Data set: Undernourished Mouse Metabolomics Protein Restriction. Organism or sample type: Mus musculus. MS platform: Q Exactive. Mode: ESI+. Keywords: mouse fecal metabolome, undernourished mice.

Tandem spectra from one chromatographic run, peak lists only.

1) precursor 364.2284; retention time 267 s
67.053 42; 81.069 40; 85.028 49; 91.053 44; 97.064 107; 101.059 91; 109.063 49; 115.074 71; 121.027 53; 121.063 142; 123.042 999; 123.079 80; 126.020 60; 145.048 57; 147.042 236; 149.058 225; 165.053 489; 167.067 52; 169.084 85; 203.089 55; 207.063 86; 225.052 57; 243.062 93; 251.066 70; 269.077 89; 287.089 45; 301.066 46; 311.085 65; 329.097 141; 364.227 96

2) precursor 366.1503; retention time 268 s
121.063 392; 123.042 999; 149.058 737; 167.068 140

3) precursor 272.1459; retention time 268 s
109.063 90; 111.043 999; 121.100 136; 123.115 46; 139.110 126; 145.099 46; 167.104 499; 173.094 70; 191.104 47; 209.115 193; 219.098 62; 237.109 82; 255.119 499

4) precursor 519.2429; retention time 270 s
107.047 194; 120.079 116; 121.063 88; 123.043 457; 138.089 253; 149.058 153; 150.062 48; 154.083 69; 254.114 54; 260.124 46; 270.107 51; 272.124 528; 288.119 999; 382.160 215; 413.200 46; 519.243 114

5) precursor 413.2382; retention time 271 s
83.084 61; 107.048 369; 108.079 72; 122.095 804; 126.090 57; 153.016 53; 164.105 126; 182.115 999; 206.079 40; 247.177 241; 277.030 117; 283.107 87; 289.187 46; 307.197 739; 395.158 43; 413.237 200

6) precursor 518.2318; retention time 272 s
121.063 357; 123.042 999; 149.058 518; 167.068 69

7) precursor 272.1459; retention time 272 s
81.069 82; 109.063 123; 111.043 999; 121.100 106; 123.115 136; 139.110 97; 149.094 51; 167.104 441; 173.093 56; 191.104 52; 209.115 174; 219.099 52; 237.109 99; 255.119 482

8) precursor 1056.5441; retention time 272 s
70.064 999; 72.080 224; 84.043 69; 86.095 223; 102.054 120; 127.085 288; 141.100 50; 155.079 599; 186.121 69; 187.069 50; 197.125 53; 256.125 93; 284.120 467; 369.208 61; 397.202 94; 843.433 113

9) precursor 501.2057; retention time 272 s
121.063 396; 123.042 999; 149.058 437

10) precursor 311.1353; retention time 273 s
107.048 367; 130.063 999; 144.079 63; 146.058 63; 154.063 51; 158.058 50; 170.057 67; 188.068 84; 200.068 69; 206.094 118; 222.088 40; 234.088 243; 248.104 52; 294.108 645; 311.135 45

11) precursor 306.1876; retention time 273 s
67.053 138; 69.069 145; 71.048 103; 79.053 125; 81.069 399; 83.048 175; 83.084 101; 91.053 128; 93.069 472; 95.048 121; 95.084 302; 97.064 335; 105.068 266; 107.084 202; 109.063 275; 111.079 217; 119.084 109; 121.063 485; 123.079 153; 125.058 136; 127.074 141; 133.099 144; 139.074 194; 147.115 367; 157.099 112; 165.125 210; 171.114 126; 175.109 237; 189.125 217; 193.120 218; 199.109 247; 207.135 259; 211.130 238; 217.120 670; 235.130 879; 253.140 999

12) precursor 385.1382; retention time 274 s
116.069 52; 120.079 58; 124.074 261; 138.089 93; 180.100 999; 303.166 370

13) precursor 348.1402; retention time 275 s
107.048 107; 123.043 71; 207.078 52; 221.094 144; 225.089 99; 249.087 234; 267.098 402; 277.083 58; 295.093 999; 313.103 145

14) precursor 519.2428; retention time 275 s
94.064 53; 107.048 193; 120.079 76; 123.042 150; 134.095 44; 138.089 345; 154.084 98; 179.092 58; 270.108 46; 272.125 151; 288.119 999; 382.159 324; 519.241 115

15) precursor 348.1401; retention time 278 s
107.047 108; 136.059 204; 221.091 130; 225.086 102; 242.097 100; 249.085 193; 267.095 348; 295.089 999; 313.099 223

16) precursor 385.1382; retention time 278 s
120.078 71; 124.073 260; 138.088 85; 180.098 999; 303.163 357

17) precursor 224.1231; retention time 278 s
58.064 127; 59.048 88; 60.080 80; 73.063 272; 79.052 219; 91.052 155; 93.068 637; 95.047 49; 113.961 43; 119.047 84; 121.062 226; 131.104 44; 141.955 28; 155.970 26; 165.051 349; 200.967 29; 207.154 34; 224.123 999

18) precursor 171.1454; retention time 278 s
55.053 259; 69.068 93; 71.928 41; 72.043 999; 83.084 392; 89.069 856; 89.938 126; 93.068 75; 107.083 73; 107.948 57; 111.078 231; 125.093 134; 130.963 112; 148.974 210; 171.145 991

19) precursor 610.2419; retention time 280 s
70.063 96; 94.063 230; 107.046 324; 108.078 171; 122.093 101; 136.072 221; 138.087 205; 148.072 123; 200.101 358; 212.101 204; 214.115 63; 226.116 147; 242.112 106; 254.111 362; 261.083 158; 273.066 97; 306.141 133; 367.122 133; 379.121 944; 473.160 999; 610.240 74

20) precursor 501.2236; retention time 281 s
107.046 224; 136.071 138; 154.082 46; 212.100 43; 254.110 66; 260.120 52; 272.119 999; 366.158 180; 501.223 122

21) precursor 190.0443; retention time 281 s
116.046 116; 144.040 174; 162.050 999; 190.044 564

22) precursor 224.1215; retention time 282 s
58.064 166; 60.079 76; 71.047 73; 73.062 137; 79.052 230; 91.051 213; 93.067 678; 99.041 41; 103.051 32; 105.042 31; 113.960 61; 119.046 107; 121.061 244; 126.018 111; 131.103 34; 141.954 32; 155.969 28; 165.049 439; 200.966 36; 224.121 999

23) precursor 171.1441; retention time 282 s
55.053 225; 69.068 44; 71.927 68; 72.042 999; 83.083 297; 89.068 700; 89.937 102; 93.067 51; 107.082 49; 107.947 88; 111.077 152; 125.092 123; 130.963 144; 148.973 181; 171.144 835

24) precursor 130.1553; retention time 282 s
57.069 85; 71.927 30; 74.022 112; 74.095 100; 77.997 42; 84.042 37; 84.079 38; 87.002 95; 88.110 512; 107.948 22; 113.961 33; 130.156 999

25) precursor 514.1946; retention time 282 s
55.017 41; 103.051 65; 121.062 499; 123.041 999; 131.046 85; 133.061 97; 149.056 679; 167.067 136

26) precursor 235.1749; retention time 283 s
58.064 41; 86.094 999; 107.046 128; 129.008 52; 235.175 254

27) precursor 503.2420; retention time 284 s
107.046 234; 138.088 227; 154.082 54; 212.101 43; 254.111 72; 260.121 58; 272.121 999; 366.160 187; 503.241 98

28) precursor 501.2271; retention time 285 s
94.062 42; 107.047 302; 136.072 356; 154.082 85; 200.102 42; 212.101 49; 254.111 84; 260.122 76; 272.121 999; 366.160 352; 501.226 87

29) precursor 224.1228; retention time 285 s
58.064 149; 60.079 84; 71.047 28; 73.063 36; 79.052 252; 91.052 184; 93.068 698; 95.047 44; 105.042 29; 113.961 65; 119.046 78; 121.062 240; 126.019 38; 141.955 36; 159.965 43; 165.051 380; 200.967 28; 224.122 999

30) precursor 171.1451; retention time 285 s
55.053 240; 69.068 57; 72.043 999; 83.083 320; 89.069 870; 89.938 128; 93.068 81; 107.083 74; 111.041 53; 111.078 168; 125.093 118; 130.963 100; 148.973 191; 153.087 42; 171.145 998
